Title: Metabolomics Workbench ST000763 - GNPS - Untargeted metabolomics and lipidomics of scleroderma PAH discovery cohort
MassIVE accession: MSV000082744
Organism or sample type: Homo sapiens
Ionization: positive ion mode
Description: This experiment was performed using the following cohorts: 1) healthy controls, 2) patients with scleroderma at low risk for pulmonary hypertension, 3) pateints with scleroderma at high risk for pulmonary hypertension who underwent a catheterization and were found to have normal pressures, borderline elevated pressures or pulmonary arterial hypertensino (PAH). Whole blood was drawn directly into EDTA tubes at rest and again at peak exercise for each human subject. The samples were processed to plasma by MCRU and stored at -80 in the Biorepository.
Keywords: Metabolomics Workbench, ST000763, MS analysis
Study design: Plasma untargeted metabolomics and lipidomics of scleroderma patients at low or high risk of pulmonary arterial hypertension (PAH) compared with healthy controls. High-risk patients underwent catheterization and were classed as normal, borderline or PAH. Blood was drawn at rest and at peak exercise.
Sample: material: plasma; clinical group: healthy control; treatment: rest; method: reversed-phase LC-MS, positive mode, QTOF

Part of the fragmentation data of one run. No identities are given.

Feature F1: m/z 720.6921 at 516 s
strong (>30%): 720.6818
medium (5-30%): 579.5334
weak (<5%): 59.0630 88.1125 89.1177 313.1427 369.3508 370.3610 391.2833 605.5309 605.5474 619.6203 633.6426 644.6356 652.6620 661.1484 661.5417 662.6194 685.6661 702.6236 703.5289 703.5789 703.6970

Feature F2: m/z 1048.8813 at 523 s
strong (>30%): 658.6051
medium (5-30%): 413.2650

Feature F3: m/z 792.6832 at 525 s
strong (>30%): 792.6833
medium (5-30%): 88.1136 308.2962 607.5624
weak (<5%): 184.0731 306.2746 310.3114 364.1476 387.2924 389.3008 493.3802 603.5490 651.5423 705.4844 757.5986 757.6166 775.5588 775.6586 775.7130 790.0563

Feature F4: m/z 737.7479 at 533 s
strong (>30%): 88.1135 632.6320 737.7457
medium (5-30%): 264.2679 650.6430
weak (<5%): 614.6232

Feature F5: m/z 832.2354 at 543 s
strong (>30%): 832.2323
medium (5-30%): 281.0513 355.0693
weak (<5%): 102.1300 147.0664 184.0695 207.0292 221.0863 266.9986 341.0171 415.0417 429.0889 441.2932 489.0399 503.1095 520.4530 521.4573 577.1262 649.5189 725.3474 747.5400 772.6142 773.5015 815.2056

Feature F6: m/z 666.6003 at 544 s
strong (>30%): 648.6532 666.6008
medium (5-30%): 264.2677 265.2720 266.2738 369.3514 630.6429

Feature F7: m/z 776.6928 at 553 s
strong (>30%): 640.6260 776.6856
medium (5-30%): 88.1126 360.3501 658.6358 675.6620 759.7233
weak (<5%): 118.0852 680.6187 716.5463

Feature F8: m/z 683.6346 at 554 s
strong (>30%): 683.6283
medium (5-30%): 368.3397 369.3512 370.3547 648.5802
weak (<5%): 161.1324 279.2316 367.3363

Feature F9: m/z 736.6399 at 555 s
strong (>30%): 736.6349
medium (5-30%): 431.2805 439.3766 463.3757 519.4377 575.4983 701.5758
weak (<5%): 59.0622 178.9998 195.0000 339.2911 349.2652 437.3600 437.4050 447.2805 449.2815 465.3954 491.4057 521.4526 547.4672 603.5370 637.6914 683.5609 701.6329 718.5930 718.6317 719.5810 719.6058

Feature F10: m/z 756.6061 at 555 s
strong (>30%): 696.5815 756.6041
medium (5-30%): 337.2419
weak (<5%): 397.2906 416.3014 636.5339 697.5878

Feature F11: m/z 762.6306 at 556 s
strong (>30%): 680.6185
medium (5-30%): 463.3765 465.3922 601.5201 702.6029
weak (<5%): 491.4115 545.4612 573.4764

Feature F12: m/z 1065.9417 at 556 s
strong (>30%): 391.2827 640.6251 675.6614 1065.9313
medium (5-30%): 149.0226 279.1618 408.3117 1048.8557
weak (<5%): 113.1344 167.0333 310.3104 641.5543 658.6447

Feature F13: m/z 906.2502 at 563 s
strong (>30%): 906.2535
medium (5-30%): 355.0701 429.0888
weak (<5%): 147.0680 207.0323 221.0838 266.9983 281.0501 295.1033 341.0180 369.1230 415.0405 489.0540 503.1111 577.1191 579.5303 651.1447 821.6524 846.5770 871.7637 889.2235 889.6871 889.7267

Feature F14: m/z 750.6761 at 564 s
strong (>30%): 750.6712
medium (5-30%): 88.1134

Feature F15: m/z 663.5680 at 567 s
strong (>30%): 295.2260 369.3511 663.5637
medium (5-30%): 277.2168 576.4183 607.3892
weak (<5%): 495.2634 551.3217 562.3999

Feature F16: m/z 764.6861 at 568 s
strong (>30%): 102.1280 579.5341
medium (5-30%): 88.1135 465.3940 467.4075 493.4250 519.4355 547.4711
weak (<5%): 413.2658 508.5109 521.4487 617.1779 729.6765

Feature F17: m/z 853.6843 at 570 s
strong (>30%): 853.6909
medium (5-30%): 598.4829 600.4959 766.6301 802.6352 818.6661
weak (<5%): 59.0627 184.0702 395.4063 549.3579 550.3475 558.4495 559.4616 571.3864 597.4613 597.4872 766.5460 771.6500 793.4916 793.5513 793.6368 802.5885 806.6319 817.6749 836.6823 836.7680

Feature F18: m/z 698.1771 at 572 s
strong (>30%): 638.1568 698.1772
medium (5-30%): 425.3943 521.1375 594.1641 663.6262
weak (<5%): 313.2756 681.4692

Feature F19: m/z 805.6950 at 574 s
strong (>30%): 805.6964
medium (5-30%): 413.2661 414.2707 415.2736 745.5151 787.6726
weak (<5%): 59.0631 301.1484 523.5253 524.5288 575.4930 603.5157 604.5512 620.5549 622.4760 656.3858 723.6134 743.4665 745.4503 745.4872 745.6223 746.4822 769.7379 770.7545 787.5797 787.6108 787.7661

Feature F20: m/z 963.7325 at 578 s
strong (>30%): 963.7254
medium (5-30%): 291.2317 655.4893
weak (<5%): 88.1137 347.2589 601.4995 651.5124 821.6703 897.6754 928.7903 946.7164 946.7720

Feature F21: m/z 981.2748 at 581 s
strong (>30%): 981.2733
medium (5-30%): 963.7210 964.7296
weak (<5%): 221.0829 281.0515 282.0476 291.2348 341.0183 355.0718 356.0709 429.0881 430.0886 503.1073 504.1061 655.4968 656.4987 899.6904 921.5956 964.2602

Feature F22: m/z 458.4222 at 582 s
strong (>30%): 88.1142 458.4197
medium (5-30%): 315.1737

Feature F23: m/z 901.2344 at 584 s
strong (>30%): 901.2292
medium (5-30%): 596.7678 597.7730 612.8826 898.6885
weak (<5%): 102.1303 253.3142 254.3156 291.1773 595.7390 595.7695 598.7640 598.7882 611.8599 613.8754 613.8998 737.4441 783.5908 841.2094 841.3749 865.5380 883.7914 884.6947

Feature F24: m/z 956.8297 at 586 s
strong (>30%): 956.8188
medium (5-30%): 874.6973
weak (<5%): 88.1132 871.6756 873.7003 898.6742 898.7112 939.7454

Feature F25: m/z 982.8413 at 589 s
strong (>30%): 900.7114 982.8351
medium (5-30%): 88.1138 897.6919 924.7191 965.7360
weak (<5%): 899.6961

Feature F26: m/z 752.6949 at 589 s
strong (>30%): 752.6869
medium (5-30%): 88.1132
weak (<5%): 392.2964 579.5262 637.5500 717.6729 717.6948 734.7481 750.2933

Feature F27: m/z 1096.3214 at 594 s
strong (>30%): 1096.3256
medium (5-30%): 850.6929
weak (<5%): 59.0641 184.0696 647.4921 680.4834 823.6653 823.6978 849.6948 874.7177 926.7186 951.7181 951.7506 1000.7913 1011.5697 1011.7493 1036.6176

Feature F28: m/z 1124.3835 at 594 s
strong (>30%): 88.1130 849.6639 850.7072 899.6962 950.7181 1124.3940
medium (5-30%): 823.6978 851.6996 899.7460 923.6812 923.7391 951.7357 1064.5975 1106.6122
weak (<5%): 900.7242

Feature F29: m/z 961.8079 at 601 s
strong (>30%): 876.7139 961.7956
medium (5-30%): 901.7179 903.7214 926.7902
weak (<5%): 59.0624 599.5004 810.7333 903.7704 944.7971 944.8267

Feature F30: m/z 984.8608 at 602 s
strong (>30%): 902.7280
weak (<5%): 899.7009 901.7089 926.7232

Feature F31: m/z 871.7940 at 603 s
strong (>30%): 573.4869 574.4896 575.5020 576.5045 597.4868 598.4894 854.7285
medium (5-30%): 243.2106 261.2213 262.2245 313.2737 337.2731 571.4709 572.4752 577.5183 578.5196 599.5024 600.5049 602.5206 836.7171 868.9688
weak (<5%): 244.2139 263.2374 314.2765 338.2768 550.4899 601.5179

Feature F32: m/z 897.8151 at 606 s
strong (>30%): 576.5063 597.4864 598.4901 599.5018 600.5054 601.5181 602.5212 880.7450
medium (5-30%): 261.2220 337.2740 339.2898 550.4902 574.4903 575.5033 604.5381 623.5011 624.5060 625.5187 626.5222 862.7351 894.8954
weak (<5%): 243.2112 287.2374 313.2683 338.2771 340.2921 549.4866 573.4854 603.5344 652.5345

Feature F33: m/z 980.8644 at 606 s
strong (>30%): 980.8564
medium (5-30%): 102.1283 963.7241
weak (<5%): 100.1120 281.0537 291.2336 601.5195 625.5250 655.4932 895.7181 945.7801 945.8111

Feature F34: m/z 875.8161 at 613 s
strong (>30%): 575.4966 576.5045 577.5090 578.5125 600.5059 601.5095 602.5123 858.7528
medium (5-30%): 574.4868 579.5239 580.5261 599.5013 603.5244 604.5277 840.7424
weak (<5%): 263.2352 872.9834

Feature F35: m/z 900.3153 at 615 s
strong (>30%): 599.5016 600.5067 601.5136 602.5214 603.5262 882.7615 883.7656
medium (5-30%): 576.5051 577.5094 598.4914 604.5380 605.5408 626.5229 627.5267 865.7585 900.3123
weak (<5%): 263.2372 339.2871 575.4998 595.8485 596.8546 625.5192 864.7495

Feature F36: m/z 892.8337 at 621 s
strong (>30%): 892.8250
medium (5-30%): 88.1123 827.6591 857.7112
weak (<5%): 59.0630 60.0656 60.0843 323.1012 549.4829 551.5043 552.5019 575.3730 575.3855 575.4957 576.5100 577.5173 579.5283 579.5529 605.5519 614.6288 636.6244 832.7188 832.7811 845.6794 857.6577 857.7532 874.8398 875.7179

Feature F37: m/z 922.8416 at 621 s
strong (>30%): 88.1133 575.5031 577.5190 601.5231 623.5029 625.5159 649.5255 905.7512
medium (5-30%): 89.1156 287.2332 311.2425 313.2573 339.2886 597.4994 603.5241 613.8868 614.8949 615.8759 615.9115 616.9029 617.8890 618.6270 625.5415 627.5241 634.8645 642.4637 649.4994 666.4523 854.7245 880.7451 904.8571 905.7922

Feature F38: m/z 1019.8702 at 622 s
strong (>30%): 879.7419 919.3463 1019.8622
medium (5-30%): 163.1224 613.8814 874.7905 959.7008 959.7480

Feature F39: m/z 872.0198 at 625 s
strong (>30%): 572.5728 574.4952 575.5120 576.5065 599.5132 854.7162 854.8420
medium (5-30%): 250.2511 264.2569 572.5946 573.4774 574.5460 574.5714 574.5900 591.5361 597.4828 600.5002 601.4915 854.7966

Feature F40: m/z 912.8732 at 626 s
strong (>30%): 608.8609 609.8665 610.8729 894.8654
medium (5-30%): 264.2695 591.5323 599.5036 607.8546 611.8809 612.8856 613.5175 613.8943 614.6239 615.5339 625.5154 895.7806
weak (<5%): 589.5187 601.5187 612.6078
